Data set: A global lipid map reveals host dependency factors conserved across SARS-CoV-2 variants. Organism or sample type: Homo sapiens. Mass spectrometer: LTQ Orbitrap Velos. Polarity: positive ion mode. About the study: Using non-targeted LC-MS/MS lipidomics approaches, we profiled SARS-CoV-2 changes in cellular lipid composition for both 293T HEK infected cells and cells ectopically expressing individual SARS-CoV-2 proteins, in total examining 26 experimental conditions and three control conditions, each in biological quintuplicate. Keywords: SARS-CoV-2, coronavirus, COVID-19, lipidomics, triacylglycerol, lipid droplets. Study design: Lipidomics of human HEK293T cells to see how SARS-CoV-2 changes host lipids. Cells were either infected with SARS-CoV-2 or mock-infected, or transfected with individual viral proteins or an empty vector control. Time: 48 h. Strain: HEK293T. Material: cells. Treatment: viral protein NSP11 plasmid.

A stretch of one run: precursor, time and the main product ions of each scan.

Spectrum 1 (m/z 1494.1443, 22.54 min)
605.6965 90
606.6631 100
607.5559 45
745.9147 20
747.0474 47
747.7106 23
748.4695 23
761.7292 15
774.6310 13
916.4655 7

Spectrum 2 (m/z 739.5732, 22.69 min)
265.2999 15
400.3374 13
558.6011 47
559.6391 35
560.6663 7
576.6638 18
577.6495 13
694.9553 7
695.6165 98
696.5842 100

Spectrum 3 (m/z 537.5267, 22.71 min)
141.1463 22
155.1038 20
169.2059 19
225.1745 39
239.2980 17
263.3114 30
281.2642 100
297.3601 23
299.3659 15
519.3382 10

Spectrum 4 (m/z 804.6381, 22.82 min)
120.9668 1
125.0006 1
164.0094 1
184.0744 46
184.0984 1
185.0780 9
186.0789 3
761.5419 1
804.6395 100

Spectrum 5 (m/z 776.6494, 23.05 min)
120.9667 2
164.0092 5
184.0439 1
184.0743 100
185.0779 22
186.0787 8
465.2398 2
613.5573 1
635.5411 4
733.5178 11

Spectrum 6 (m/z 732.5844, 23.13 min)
364.2716 76
365.2824 100
366.2746 53
367.3478 20
368.3341 43
369.3664 30
392.3414 10
393.3144 16
394.3272 11
714.5485 43

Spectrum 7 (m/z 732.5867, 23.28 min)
184.0743 48
339.2912 69
340.2945 100
341.2973 56
367.3229 11
368.3257 17
369.3298 12
392.2950 9
393.2986 11
591.5743 21

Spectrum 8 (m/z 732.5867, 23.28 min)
339.3167 5
340.2958 7
341.3119 6
364.2312 3
365.2528 5
392.2841 18
393.2931 28
394.2716 16
591.5214 100
714.5732 9

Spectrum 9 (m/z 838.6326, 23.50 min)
146.9826 100
184.0743 2
467.2555 5
633.5849 42
653.6072 5
654.6101 16
655.5652 60
778.6033 6
779.5586 19
838.6344 8

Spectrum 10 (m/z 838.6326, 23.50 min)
633.6033 1
654.7195 1
655.6090 17
777.8142 4
778.9008 37
779.8619 100

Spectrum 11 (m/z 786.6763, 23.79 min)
184.0034 38
394.2615 4
605.5997 7
606.5318 15
645.5692 16
663.5792 3
689.6030 3
727.5746 5
743.4907 3
768.6013 100

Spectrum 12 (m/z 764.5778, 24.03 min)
95.0860 1
102.1283 1
146.9826 33
184.0744 2
335.3317 1
600.6111 4
618.6214 3
640.5225 1
640.6039 100

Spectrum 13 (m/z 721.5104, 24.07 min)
176.2226 7
184.0741 100
185.0785 11
428.7351 4
452.9321 4
506.1239 7
546.6778 5
567.9777 5
647.9257 5
714.0580 5

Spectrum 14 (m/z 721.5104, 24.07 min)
184.0053 100
185.1037 23
437.2878 21
597.5432 21
623.5348 14
660.7058 13
661.5689 25
702.6180 30
703.6107 46
704.6058 24

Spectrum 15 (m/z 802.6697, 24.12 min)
168.0608 1
184.0886 40
185.1510 3
759.6039 3
760.6568 2
802.6644 100

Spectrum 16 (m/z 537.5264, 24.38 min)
123.0611 15
127.0996 19
141.0994 21
155.1554 23
169.1645 17
225.2872 30
239.2060 22
263.2478 40
281.2469 100
297.3078 48

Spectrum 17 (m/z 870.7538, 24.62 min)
184.0528 9
632.6284 15
650.5661 8
793.2856 2
794.6971 100
810.9255 2
812.5020 36
813.5042 2
814.2197 1

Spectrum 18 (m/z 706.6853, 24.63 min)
184.0741 100
302.2939 7
320.8411 6
323.9967 9
454.2237 11
477.3338 7
580.3648 15
581.5646 7
649.9438 8
703.5517 9

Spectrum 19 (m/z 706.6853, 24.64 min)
184.1870 70
357.1418 27
453.3360 38
579.5027 54
580.4655 62
608.8232 16
630.6884 98
648.5716 100
675.6621 78
689.4957 14

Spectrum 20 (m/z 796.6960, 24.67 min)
252.2699 13
253.2732 10
264.2699 100
265.2732 79
266.2764 14
282.2805 12
283.2838 9
369.3938 3
617.6447 4
618.6476 3

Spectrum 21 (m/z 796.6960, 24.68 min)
264.2656 65
265.2512 47
614.6329 24
615.6533 100
616.6216 53
617.6270 17
618.6376 9
632.6445 7
633.6391 34
634.6274 18

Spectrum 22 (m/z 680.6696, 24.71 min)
314.2901 16
331.3529 24
604.5312 70
606.4676 13
621.8803 30
622.6856 36
626.6567 18
661.9941 18
662.7103 100
663.6110 88

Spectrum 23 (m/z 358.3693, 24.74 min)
127.1646 5
145.1670 4
242.2709 5
246.0933 6
265.1029 4
268.3187 20
289.9863 6
300.1996 4
314.3793 4
358.3666 100

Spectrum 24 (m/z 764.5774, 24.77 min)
90.9100 6
102.1282 100
184.0746 32
185.0793 6
186.0785 10
294.7970 7
312.7720 6
550.2861 6
746.5444 26
753.0429 6

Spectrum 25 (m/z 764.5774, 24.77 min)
184.1908 10
623.5809 23
639.8163 13
640.6746 31
663.6630 18
706.7867 10
745.6057 35
746.6522 100
747.7446 10
764.5740 82

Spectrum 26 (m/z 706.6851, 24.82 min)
130.1696 4
184.0744 100
193.8210 4
206.9967 4
356.3549 4
376.4104 4
452.7797 5
511.4644 4
580.3648 8
681.3394 4

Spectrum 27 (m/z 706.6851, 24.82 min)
184.0555 84
356.3179 19
468.4630 13
579.4799 21
580.4299 100
624.7140 18
630.6019 51
648.6833 30
675.5710 61
688.6796 58

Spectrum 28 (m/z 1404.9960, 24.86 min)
824.5302 33
839.4878 33
843.4607 78
870.5226 49
1070.8983 42
1286.2382 32
1288.6771 42
1345.1298 100
1386.4972 66
1389.9310 48

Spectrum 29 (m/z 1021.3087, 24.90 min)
743.5668 2
839.6489 27
866.0405 2
940.7451 3
954.4639 1
963.6334 100
964.4716 1
979.1147 1

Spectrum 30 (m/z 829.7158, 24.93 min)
184.0254 100
184.9538 4
504.3981 2
687.6561 3
688.6533 19
768.4706 1
769.6049 7
787.5581 3
811.7014 14
